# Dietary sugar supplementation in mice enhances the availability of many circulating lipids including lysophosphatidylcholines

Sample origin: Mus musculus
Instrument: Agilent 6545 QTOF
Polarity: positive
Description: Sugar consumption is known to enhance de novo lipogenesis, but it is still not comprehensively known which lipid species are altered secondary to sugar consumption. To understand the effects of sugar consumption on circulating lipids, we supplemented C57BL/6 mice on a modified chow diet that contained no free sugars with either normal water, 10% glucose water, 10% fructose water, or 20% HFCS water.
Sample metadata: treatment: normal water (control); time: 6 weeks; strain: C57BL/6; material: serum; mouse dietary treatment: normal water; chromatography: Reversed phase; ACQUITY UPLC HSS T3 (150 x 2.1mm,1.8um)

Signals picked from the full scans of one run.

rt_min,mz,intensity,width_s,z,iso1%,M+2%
23.50,964.8,4.7e2,6,1,71,-
23.50,878.8,4.6e2,5,-,-,-
23.50,784.7,3.2e2,3,-,-,-
23.51,936.8,1.2e3,6,-,-,-
23.51,952.8,1.1e3,4,-,-,-
23.52,1012.7,5.4e2,6,1,81,-
23.53,760.5,4.7e2,212,-,-,-
23.53,1058.9,4.4e2,5,-,-,-
23.53,1004.9,4.2e2,3,-,-,-
23.53,529.5,2.7e2,8,-,-,-
23.54,904.8,1.6e3,6,1,64,-
23.54,1044.9,1.3e3,6,1,72,-
23.54,284.3,3.4e2,14,-,-,-
23.54,979.8,7.9e2,6,-,-,-
23.54,1059.9,4.8e2,4,-,-,-
23.54,990.8,3.8e2,5,-,-,-
23.54,1038.7,3.3e2,4,-,-,-
23.54,1126.0,2.9e2,3,-,-,-
23.54,1011.7,2.7e2,3,-,-,-
23.55,528.6,4.7e2,4,-,-,-
23.55,1001.8,4.4e2,11,-,-,-
23.56,501.4,6.5e2,11,1,46,-
23.57,865.7,1.3e3,5,1,63,-
23.57,952.8,1.3e3,2,-,-,-
23.57,283.3,8.9e2,8,-,-,-
23.57,839.7,5.9e2,5,1,51,-
23.58,980.9,6.1e2,2,-,-,-
23.59,997.8,4.6e2,3,-,-,-
23.59,338.3,5.4e2,134,-,-,-
23.60,891.7,1.3e3,5,1,53,-
23.60,1277.4,8.6e2,4,1,85,-
23.60,1276.4,5.6e2,5,-,-,-
23.61,1304.4,7.0e2,5,1,101,-
23.61,515.4,5.2e2,30,-,-,-
23.61,487.4,5.0e2,12,-,-,-
23.61,972.8,4.7e2,4,-,-,-
23.61,1046.9,4.3e2,12,-,-,-
23.61,634.5,2.8e2,3,-,-,-
23.62,912.8,1.0e3,8,1,87,-
23.62,1303.4,5.1e2,4,-,-,-
